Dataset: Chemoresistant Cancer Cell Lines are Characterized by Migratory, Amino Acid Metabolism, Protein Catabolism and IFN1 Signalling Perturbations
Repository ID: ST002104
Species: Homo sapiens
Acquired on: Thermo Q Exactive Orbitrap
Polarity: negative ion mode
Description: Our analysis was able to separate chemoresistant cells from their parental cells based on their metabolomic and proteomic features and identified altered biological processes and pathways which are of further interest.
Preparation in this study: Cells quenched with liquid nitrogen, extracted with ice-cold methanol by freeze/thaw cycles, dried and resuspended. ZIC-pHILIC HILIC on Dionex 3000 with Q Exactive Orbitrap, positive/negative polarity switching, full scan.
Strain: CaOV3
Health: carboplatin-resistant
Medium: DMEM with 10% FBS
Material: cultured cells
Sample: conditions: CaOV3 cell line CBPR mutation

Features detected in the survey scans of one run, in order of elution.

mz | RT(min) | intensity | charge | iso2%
479.908 | 14.40 | 2.8e6 | - | -
363.972 | 14.40 | 1.9e6 | - | -
605.881 | 14.40 | 1.7e6 | - | -
214.044 | 14.40 | 1.7e6 | - | -
531.936 | 14.40 | 1.5e6 | - | -
415.935 | 14.40 | 1.1e6 | - | -
320.008 | 14.40 | 8.8e5 | - | -
403.964 | 14.40 | 8.8e5 | - | -
585.873 | 14.40 | 7.6e5 | - | -
468.854 | 14.40 | 7.2e5 | - | -
871.803 | 14.40 | 6.9e5 | - | -
773.843 | 14.40 | 6.7e5 | - | -
418.898 | 14.41 | 2.0e6 | - | -
490.899 | 14.41 | 1.4e6 | - | -
742.845 | 14.41 | 1.3e6 | - | -
388.886 | 14.41 | 1.3e6 | - | -
365.915 | 14.41 | 9.1e5 | - | -
90.028 | 14.41 | 8.2e5 | - | -
223.045 | 14.41 | 7.7e5 | - | -
775.802 | 14.41 | 7.6e5 | - | -
466.402 | 14.41 | 7.5e5 | - | -
652.784 | 14.43 | 3.3e6 | - | -
693.790 | 14.43 | 2.0e6 | - | -
580.930 | 14.43 | 1.7e6 | - | -
426.926 | 14.43 | 1.6e6 | - | -
296.921 | 14.43 | 1.1e6 | - | -
675.904 | 14.43 | 1.0e6 | - | -
659.881 | 14.43 | 9.5e5 | - | -
587.825 | 14.43 | 9.0e5 | - | -
691.812 | 14.43 | 8.8e5 | - | -
837.812 | 14.43 | 7.5e5 | - | -
627.818 | 14.43 | 7.0e5 | - | -
310.125 | 14.43 | 6.6e5 | - | -
720.766 | 14.43 | 6.4e5 | - | -
407.906 | 14.44 | 1.6e6 | - | -
406.916 | 14.44 | 1.6e6 | - | -
92.928 | 14.44 | 1.5e6 | - | -
558.948 | 14.44 | 1.5e6 | - | -
664.912 | 14.44 | 1.4e6 | - | -
552.899 | 14.44 | 1.4e6 | - | -
268.963 | 14.44 | 1.2e6 | - | -
366.905 | 14.44 | 1.2e6 | - | -
448.907 | 14.44 | 1.2e6 | - | -
396.914 | 14.44 | 1.0e6 | - | -
706.901 | 14.44 | 1.0e6 | - | -
695.912 | 14.44 | 9.8e5 | - | -
245.958 | 14.44 | 7.8e5 | - | -
502.874 | 14.44 | 7.6e5 | - | -
216.970 | 14.44 | 7.0e5 | - | -
593.910 | 14.44 | 5.8e5 | - | -
188.056 | 14.46 | 3.6e6 | - | -
352.945 | 14.46 | 2.0e6 | - | -
758.751 | 14.46 | 1.7e6 | 1 | -
510.908 | 14.46 | 1.4e6 | - | -
627.864 | 14.46 | 1.2e6 | - | -
622.922 | 14.46 | 1.2e6 | - | -
300.953 | 14.46 | 1.1e6 | - | -
127.051 | 14.46 | 1.0e6 | - | -
542.892 | 14.46 | 9.6e5 | - | -
444.956 | 14.46 | 8.1e5 | - | -
442.891 | 14.46 | 8.0e5 | - | -
188.021 | 14.46 | 7.5e5 | - | -
114.028 | 14.46 | 7.3e5 | - | -
139.001 | 14.46 | 6.5e5 | - | -
142.020 | 14.46 | 6.3e5 | - | -
131.035 | 14.47 | 2.9e6 | - | -
142.996 | 14.47 | 2.6e6 | - | -
496.948 | 14.47 | 1.6e6 | - | -
263.038 | 14.47 | 1.6e6 | - | -
468.917 | 14.47 | 1.5e6 | - | -
470.870 | 14.47 | 1.4e6 | - | -
482.871 | 14.47 | 1.3e6 | - | -
127.001 | 14.47 | 1.2e6 | - | -
485.957 | 14.47 | 1.2e6 | - | -
569.940 | 14.47 | 1.1e6 | - | -
669.852 | 14.47 | 1.1e6 | - | -
498.927 | 14.47 | 1.0e6 | - | -
398.888 | 14.47 | 9.6e5 | - | -
653.921 | 14.47 | 9.2e5 | - | -
99.006 | 14.47 | 8.3e5 | - | -
466.897 | 14.47 | 8.2e5 | - | -
183.027 | 14.47 | 7.7e5 | - | -
171.027 | 14.47 | 7.3e5 | - | -
881.785 | 14.47 | 7.3e5 | - | -
308.981 | 14.47 | 6.6e5 | - | -
636.881 | 14.47 | 6.5e5 | - | -
286.936 | 14.47 | 6.2e5 | - | -
315.967 | 14.47 | 5.7e5 | - | -
153.017 | 14.49 | 4.6e6 | - | -
376.906 | 14.49 | 4.3e6 | - | -
245.027 | 14.49 | 2.8e6 | - | -
292.924 | 14.49 | 2.3e6 | - | -
218.950 | 14.49 | 1.9e6 | - | -
430.878 | 14.49 | 1.7e6 | - | -
390.984 | 14.49 | 1.6e6 | - | -
203.017 | 14.49 | 1.6e6 | - | -
527.949 | 14.49 | 1.4e6 | - | -
328.984 | 14.49 | 1.3e6 | - | -
412.966 | 14.49 | 1.1e6 | - | -
686.894 | 14.49 | 1.1e6 | - | -
455.946 | 14.49 | 8.3e5 | - | -
270.942 | 14.49 | 8.2e5 | - | -
288.964 | 14.49 | 7.9e5 | - | -
384.935 | 14.49 | 7.7e5 | - | -
210.038 | 14.49 | 5.5e5 | - | -
474.966 | 14.50 | 2.6e6 | - | -
125.993 | 14.50 | 2.2e6 | - | -
1004.787 | 14.50 | 1.7e6 | - | -
138.860 | 14.50 | 1.5e6 | - | -
324.914 | 14.50 | 1.3e6 | - | -
246.981 | 14.50 | 1.2e6 | - | -
611.930 | 14.50 | 1.2e6 | - | -
395.926 | 14.50 | 1.2e6 | - | -
223.020 | 14.50 | 1.1e6 | - | -
516.957 | 14.50 | 9.6e5 | - | -
550.879 | 14.50 | 9.2e5 | - | -
206.988 | 14.50 | 9.1e5 | - | -
982.803 | 14.50 | 9.0e5 | - | -
369.002 | 14.50 | 8.9e5 | - | -
258.942 | 14.50 | 8.2e5 | - | -
538.940 | 14.50 | 7.8e5 | - | -
458.909 | 14.50 | 7.8e5 | - | -
438.908 | 14.50 | 7.4e5 | - | -
85.029 | 14.50 | 7.1e5 | - | -
219.048 | 14.50 | 5.7e5 | - | -
307.002 | 14.52 | 1.9e6 | - | -
436.927 | 14.52 | 1.6e6 | - | -
224.999 | 14.52 | 1.2e6 | - | -
460.890 | 14.52 | 1.0e6 | - | -
748.895 | 14.52 | 1.0e6 | - | -
642.931 | 14.52 | 8.5e5 | - | -
602.913 | 14.52 | 8.2e5 | - | -
555.811 | 14.52 | 8.0e5 | - | -
544.842 | 14.52 | 7.9e5 | - | -
429.886 | 14.52 | 6.9e5 | - | -
920.805 | 14.52 | 6.4e5 | - | -
266.983 | 14.52 | 6.3e5 | - | -
414.945 | 14.53 | 2.7e6 | - | -
290.945 | 14.53 | 2.5e6 | - | -
149.045 | 14.53 | 2.2e6 | - | -
157.036 | 14.53 | 2.1e6 | - | -
354.923 | 14.53 | 1.9e6 | - | -
332.916 | 14.53 | 1.5e6 | - | -
364.884 | 14.53 | 9.0e5 | - | -
898.822 | 14.53 | 8.0e5 | - | -
1110.750 | 14.53 | 7.5e5 | - | -
424.905 | 14.53 | 7.3e5 | - | -
626.873 | 14.53 | 7.0e5 | - | -
377.863 | 14.53 | 6.9e5 | - | -
399.883 | 14.53 | 6.8e5 | - | -
154.996 | 14.53 | 6.2e5 | - | -
532.925 | 14.53 | 6.2e5 | - | -
330.963 | 14.55 | 3.1e6 | - | -
130.051 | 14.55 | 1.2e6 | - | -
520.909 | 14.55 | 1.1e6 | - | -
304.940 | 14.55 | 8.5e5 | - | -
388.921 | 14.55 | 8.4e5 | - | -
285.020 | 14.55 | 7.9e5 | - | -
561.870 | 14.55 | 7.3e5 | - | -
142.012 | 14.55 | 7.0e5 | - | -
726.913 | 14.55 | 6.6e5 | - | -
523.857 | 14.55 | 6.6e5 | - | -
310.934 | 14.56 | 1.3e6 | - | -
87.009 | 14.56 | 1.1e6 | - | -
520.826 | 14.56 | 8.8e5 | - | -
508.889 | 14.56 | 8.2e5 | - | -
392.963 | 14.56 | 7.0e5 | - | -
589.832 | 14.56 | 6.8e5 | - | -
125.024 | 14.56 | 6.4e5 | - | -
438.841 | 14.58 | 1.3e6 | - | -
245.001 | 14.58 | 7.9e5 | - | -
381.101 | 14.58 | 7.5e5 | - | -
319.876 | 14.58 | 7.5e5 | - | -
1072.627 | 14.58 | 6.1e5 | - | -
330.880 | 14.59 | 2.8e6 | - | -
176.044 | 14.59 | 1.3e6 | - | -
860.701 | 14.59 | 1.3e6 | - | -
461.883 | 14.59 | 9.9e5 | - | -
104.954 | 14.59 | 8.3e5 | - | -
859.797 | 14.59 | 6.9e5 | - | -
198.975 | 14.59 | 6.8e5 | - | -
988.645 | 14.59 | 6.3e5 | - | -
542.808 | 14.61 | 1.2e6 | - | -
344.878 | 14.61 | 1.0e6 | - | -
497.944 | 14.61 | 9.1e5 | - | -
373.857 | 14.61 | 8.6e5 | - | -
536.842 | 14.61 | 7.7e5 | - | -
438.880 | 14.61 | 5.6e5 | - | -
457.925 | 14.62 | 3.2e6 | - | -
329.979 | 14.62 | 2.6e6 | - | -
220.918 | 14.62 | 2.5e6 | - | -
563.890 | 14.62 | 2.5e6 | - | -
435.943 | 14.62 | 2.3e6 | - | -
776.717 | 14.62 | 1.6e6 | - | -
376.414 | 14.62 | 1.2e6 | - | -
397.860 | 14.62 | 7.7e5 | - | -
158.043 | 14.64 | 4.5e6 | - | -
285.989 | 14.64 | 4.2e6 | - | -
436.844 | 14.64 | 3.7e6 | - | -
343.879 | 14.64 | 2.5e6 | - | -
